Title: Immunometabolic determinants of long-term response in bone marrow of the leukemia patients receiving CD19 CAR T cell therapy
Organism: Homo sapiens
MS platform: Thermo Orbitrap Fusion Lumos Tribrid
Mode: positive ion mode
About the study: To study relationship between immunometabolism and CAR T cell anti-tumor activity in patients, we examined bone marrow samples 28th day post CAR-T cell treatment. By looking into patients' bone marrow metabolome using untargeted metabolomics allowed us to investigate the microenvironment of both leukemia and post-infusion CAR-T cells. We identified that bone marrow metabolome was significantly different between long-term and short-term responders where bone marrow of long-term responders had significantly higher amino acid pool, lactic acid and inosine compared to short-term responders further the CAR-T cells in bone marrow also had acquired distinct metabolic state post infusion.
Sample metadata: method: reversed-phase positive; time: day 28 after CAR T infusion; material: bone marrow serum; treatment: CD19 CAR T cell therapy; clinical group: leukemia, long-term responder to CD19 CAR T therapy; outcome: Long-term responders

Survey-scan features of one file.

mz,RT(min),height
572.8002,10.15,9.4e5
352.0954,10.15,7.5e5
600.2602,10.15,7.2e5
550.4057,10.16,4.3e6
563.4026,10.16,9.2e5
352.5943,10.16,7.5e5
636.9525,10.16,7.2e5
645.4658,10.17,4.7e6
740.5258,10.17,3.4e6
718.5127,10.18,3.4e6
892.6563,10.18,2.4e6
551.4091,10.18,1.1e6
611.7665,10.18,1.1e6
455.3453,10.18,9.8e5
835.5861,10.18,7.5e5
767.5773,10.18,6.8e5
420.2471,10.18,6.8e5
429.3727,10.18,6.8e5
327.2507,10.19,4.9e6
350.3265,10.19,4.7e6
623.4526,10.19,4.2e6
528.3924,10.19,3.8e6
178.2864,10.19,2.2e6
141.9935,10.19,2.1e6
112.5195,10.19,1.4e6
284.9109,10.19,1.1e6
261.2425,10.19,9.4e5
614.9398,10.19,8.4e5
548.3935,10.19,8.3e5
394.3530,10.19,8.1e5
519.8792,10.19,8.1e5
563.0687,10.19,7.7e5
276.6224,10.20,1.9e6
313.2739,10.20,1.7e6
323.2987,10.20,1.5e6
702.5350,10.20,1.0e6
511.2110,10.20,9.4e5
371.2768,10.20,8.6e5
813.5725,10.20,7.9e5
436.2829,10.20,7.1e5
101.5087,10.21,2.4e6
366.3214,10.21,2.0e6
349.2948,10.21,1.9e6
276.1233,10.21,1.6e6
355.2843,10.22,3.3e6
480.3085,10.22,9.6e5
597.0915,10.22,8.4e5
592.9266,10.22,7.6e5
399.3259,10.22,2.9e6
848.6298,10.22,2.0e6
698.9769,10.22,8.1e5
814.0752,10.22,7.1e5
601.4399,10.24,3.5e6
791.5599,10.24,1.6e6
112.5195,10.24,1.4e6
492.2646,10.24,7.0e5
696.4999,10.24,2.6e6
178.2873,10.25,3.5e6
158.9860,10.25,1.5e6
776.2320,10.25,1.3e6
994.7237,10.25,7.2e5
506.3794,10.27,1.8e6
355.2843,10.28,2.7e6
141.9934,10.28,2.1e6
395.2771,10.28,1.8e6
146.9803,10.28,1.7e6
340.5943,10.28,1.5e6
691.9143,10.28,1.2e6
547.2953,10.28,1.2e6
473.3623,10.28,1.0e6
101.0105,10.28,9.5e5
808.4656,10.28,8.7e5
548.7998,10.29,4.7e6
548.2995,10.29,3.5e6
674.4866,10.29,2.7e6
1039.6710,10.29,2.3e6
833.5873,10.29,1.6e6
184.0734,10.29,1.6e6
502.3292,10.29,1.5e6
576.7593,10.29,1.4e6
766.5744,10.29,1.1e6
667.9143,10.29,1.1e6
725.1894,10.29,8.8e5
261.2425,10.29,7.8e5
761.5871,10.30,3.9e6
787.6035,10.30,3.5e6
123.0804,10.30,3.1e6
579.4265,10.30,2.9e6
730.5381,10.30,2.8e6
769.5482,10.30,2.0e6
679.9146,10.30,1.8e6
287.6335,10.30,1.7e6
340.0951,10.30,1.6e6
108.5175,10.30,1.3e6
804.6034,10.30,1.3e6
748.0353,10.30,1.3e6
506.8810,10.30,1.2e6
622.2647,10.30,1.1e6
570.9133,10.30,8.1e5
240.0997,10.30,7.4e5
652.4737,10.31,2.6e6
777.2329,10.31,9.4e5
1043.7019,10.31,7.8e5
112.5194,10.32,1.5e6
484.3662,10.32,1.0e6
115.9640,10.33,4.4e6
747.5335,10.33,1.8e6
689.5589,10.33,8.8e5
950.6971,10.33,8.7e5
141.9888,10.33,7.7e5
512.5039,10.34,2.1e6
652.9756,10.34,1.8e6
550.3164,10.34,1.1e6
766.5330,10.34,1.0e6
729.5904,10.34,1.0e6
580.4301,10.34,8.1e5
227.2007,10.35,3.0e6
557.4134,10.35,1.9e6
355.2458,10.35,1.8e6
350.2900,10.35,1.7e6
722.5030,10.35,1.1e6
820.5809,10.35,8.3e5
705.5814,10.35,8.1e5
269.1168,10.35,7.7e5
631.1138,10.35,7.6e5
387.1415,10.35,7.5e5
313.6415,10.35,7.4e5
178.2900,10.36,3.6e6
255.0838,10.36,2.7e6
678.4774,10.36,1.1e6
113.0166,10.37,3.0e6
478.3292,10.37,1.8e6
725.5204,10.37,1.7e6
630.4606,10.38,2.0e6
634.4523,10.38,1.5e6
401.2639,10.38,1.1e6
123.0804,10.40,3.4e6
832.5839,10.40,2.8e6
101.5087,10.40,2.7e6
207.0175,10.40,1.7e6
285.9090,10.40,1.2e6
590.4258,10.40,1.2e6
557.9150,10.40,1.1e6
834.5942,10.40,8.7e5
291.8899,10.40,7.0e5
704.5779,10.41,3.1e6
312.1623,10.41,2.1e6
546.4002,10.41,1.8e6
630.9622,10.41,1.7e6
339.2893,10.41,1.6e6
535.4000,10.41,1.5e6
704.0096,10.41,1.4e6
768.5528,10.41,1.1e6
767.5777,10.41,7.7e5
906.6713,10.41,7.7e5
553.3313,10.41,7.6e5
384.3471,10.41,7.2e5
494.7122,10.41,7.2e5
693.9292,10.41,7.0e5
403.1361,10.42,1.5e6
627.2950,10.42,1.5e6
292.8878,10.42,1.4e6
502.3738,10.42,1.1e6
813.6843,10.42,9.0e5
463.3417,10.42,8.1e5
608.4478,10.43,1.4e6
458.3478,10.43,7.6e5
704.5200,10.43,7.6e5
601.7633,10.43,7.2e5
228.2324,10.44,4.2e6
438.2979,10.44,3.5e6
521.4201,10.44,2.3e6
379.7428,10.44,1.3e6
552.3314,10.44,8.7e5
626.2962,10.44,8.4e5
178.2886,10.45,3.9e6
311.1626,10.45,2.9e6
703.5075,10.45,1.5e6
798.5663,10.45,9.2e5
363.1229,10.45,8.1e5
112.5195,10.46,1.5e6
681.9959,10.46,1.5e6
102.5085,10.46,8.6e5
380.3006,10.46,8.6e5
115.9640,10.47,3.7e6
320.1678,10.47,1.7e6
681.9298,10.47,9.5e5
420.2470,10.47,8.3e5
581.2902,10.47,8.2e5
321.1661,10.47,7.8e5
221.1168,10.47,7.4e5
140.9911,10.48,1.2e6
755.0431,10.48,9.0e5
608.9494,10.49,1.4e6
637.4937,10.49,1.2e6
681.4945,10.49,1.1e6
744.5540,10.49,1.1e6
552.8311,10.50,1.0e6
586.4342,10.51,1.3e6
644.4945,10.51,1.3e6
600.4685,10.51,1.3e6
659.4813,10.51,1.2e6
479.3332,10.51,7.2e5
178.2907,10.51,2.3e6
754.5396,10.51,1.8e6
682.4297,10.51,7.6e5
113.0167,10.52,2.6e6
100.9669,10.52,1.7e6
293.8856,10.52,1.2e6
762.5908,10.52,1.1e6
506.3597,10.52,9.0e5
178.2874,10.53,3.3e6
334.9120,10.53,2.0e6
112.5194,10.53,1.3e6
556.4418,10.54,1.6e6
659.9832,10.54,7.6e5
109.5152,10.54,7.1e5
228.2324,10.55,4.6e6
441.7720,10.55,2.2e6
468.3895,10.55,1.8e6
211.2056,10.55,1.7e6
190.9988,10.56,5.6e6
221.6159,10.56,4.7e6
331.7123,10.56,3.9e6
442.2718,10.56,3.0e6
190.0009,10.56,2.4e6
571.3703,10.56,2.2e6
222.1146,10.56,2.2e6
540.5349,10.56,1.7e6
512.4155,10.56,1.5e6
583.3713,10.56,1.4e6
285.2425,10.56,1.4e6
584.3763,10.56,1.0e6
191.9963,10.56,7.5e5
723.0002,10.56,7.0e5
559.3705,10.57,1.6e6
166.9888,10.57,1.4e6
465.3574,10.57,1.1e6
394.3164,10.57,9.3e5
811.0283,10.57,8.0e5
424.3634,10.58,1.5e6
508.3395,10.58,1.3e6
112.5195,10.58,1.3e6
673.5280,10.58,8.0e5
397.3315,10.58,7.8e5
447.3471,10.58,7.8e5
115.9640,10.59,3.7e6
459.1663,10.59,1.0e6
453.2464,10.59,8.1e5
788.6079,10.60,1.2e6
350.2902,10.60,1.2e6
564.4215,10.60,8.2e5
637.4687,10.60,8.2e5
333.9142,10.60,8.1e5
710.5165,10.60,6.9e5
509.3352,10.61,2.3e6
208.0153,10.61,1.4e6
812.6152,10.61,7.5e5
794.5684,10.62,8.8e5
178.2900,10.63,3.2e6
359.1517,10.63,2.0e6
501.3939,10.63,1.4e6
519.4041,10.63,9.7e5
811.5297,10.63,7.8e5
115.9640,10.64,2.8e6
615.4551,10.64,6.8e5
117.9697,10.66,7.3e5
123.0804,10.67,4.6e6
570.3556,10.67,1.7e6
460.2037,10.67,7.1e5
380.3369,10.68,1.1e6
679.4484,10.68,9.6e5
336.3254,10.68,7.3e5
319.2844,10.69,3.6e6
336.3110,10.69,2.8e6
115.9640,10.69,2.8e6
463.1309,10.69,2.5e6
371.1010,10.69,1.7e6
364.3422,10.69,1.7e6
223.0638,10.69,1.5e6
341.2664,10.69,1.3e6
297.0827,10.69,1.1e6
425.3637,10.69,8.7e5
389.3416,10.69,8.6e5
407.3521,10.69,8.0e5
792.5906,10.69,6.8e5
335.1516,10.70,3.0e6
467.3732,10.70,2.0e6
337.1472,10.70,1.3e6
299.0619,10.70,1.1e6
489.3555,10.70,1.1e6
449.3628,10.70,1.1e6
355.0702,10.70,9.5e5
431.3523,10.70,8.2e5
336.1498,10.70,2.0e6
773.5347,10.70,1.1e6
122.0964,10.71,3.1e6
186.9867,10.71,1.0e6
228.2323,10.71,9.4e5
550.3866,10.71,7.9e5
736.7092,10.71,7.4e5
738.5075,10.72,9.5e5
909.4929,10.72,8.6e5
458.2750,10.72,7.2e5
724.5039,10.72,6.9e5
707.4917,10.73,9.3e5
268.2455,10.74,3.2e6
885.4925,10.74,1.1e6
746.5623,10.74,7.1e5
178.2867,10.76,3.2e6
352.3208,10.76,1.3e6
702.5350,10.76,1.0e6
658.5100,10.77,2.1e6
509.3814,10.77,6.9e5
614.4838,10.78,3.6e6
263.2370,10.78,3.6e6
547.3588,10.78,2.7e6
206.1056,10.78,2.5e6
190.9988,10.78,2.0e6
383.2439,10.78,1.8e6
597.3867,10.78,1.6e6
748.5146,10.78,1.6e6
411.2029,10.78,1.3e6
207.1031,10.78,1.3e6
355.2832,10.78,9.2e5
337.2738,10.78,9.0e5
576.3359,10.78,7.6e5
468.2875,10.78,7.4e5
206.6046,10.79,3.3e6
226.6191,10.79,1.3e6
227.1184,10.79,1.0e6
570.4576,10.80,3.9e6
659.5137,10.80,7.8e5
526.4313,10.81,4.1e6
762.7815,10.82,7.4e5
786.5377,10.82,6.9e5
654.3320,10.83,4.8e6
482.4051,10.83,4.1e6
659.2875,10.83,9.1e5
261.1309,10.83,8.3e5
736.5087,10.83,7.9e5
122.0964,10.84,3.4e6
123.0804,10.85,4.5e6
367.1890,10.85,1.4e6
443.3345,10.86,8.8e5
379.3207,10.86,8.5e5
751.5215,10.86,7.8e5
811.0289,10.86,7.5e5
766.5353,10.86,6.9e5
112.5195,10.86,1.6e6
768.7309,10.86,7.9e5
438.3790,10.87,3.5e6
427.3031,10.87,2.0e6
466.4102,10.87,1.0e6
422.3844,10.87,1.0e6
596.3713,10.87,8.8e5
884.4943,10.87,6.8e5
123.0804,10.88,4.7e6
394.3528,10.88,2.5e6
565.5665,10.88,2.2e6
350.3265,10.88,1.5e6
387.3104,10.88,9.5e5
333.2999,10.88,8.4e5
378.3578,10.88,8.4e5
326.3054,10.88,8.3e5
100.0145,10.89,1.2e6
909.4931,10.89,7.1e5
818.5634,10.90,8.9e5
896.4630,10.91,1.8e6
101.0116,10.91,1.3e6
404.2283,10.92,9.0e5
502.1056,10.92,7.0e5
352.1782,10.93,2.9e6
361.1673,10.93,2.5e6
362.1655,10.93,2.4e6
363.1633,10.93,9.5e5
742.5142,10.94,1.0e6
354.1737,10.94,8.3e5
724.5048,10.95,1.6e6
771.5328,10.95,8.7e5
498.3456,10.95,8.3e5
504.3170,10.95,7.6e5
426.3944,10.96,2.4e6
381.3364,10.96,2.1e6
363.3258,10.96,9.2e5
692.4805,10.96,9.0e5
534.3274,10.96,8.8e5
430.2799,10.96,8.0e5
453.3187,10.97,3.2e6
388.1812,10.97,1.5e6
413.3264,10.97,1.3e6
566.5700,10.97,8.9e5
696.4765,10.97,8.0e5
339.2893,10.97,7.0e5
724.9051,10.98,8.0e5
502.3367,10.98,7.1e5
512.2862,10.98,7.0e5
679.4478,10.99,9.8e5
742.3155,10.99,7.7e5
445.1775,10.99,7.6e5
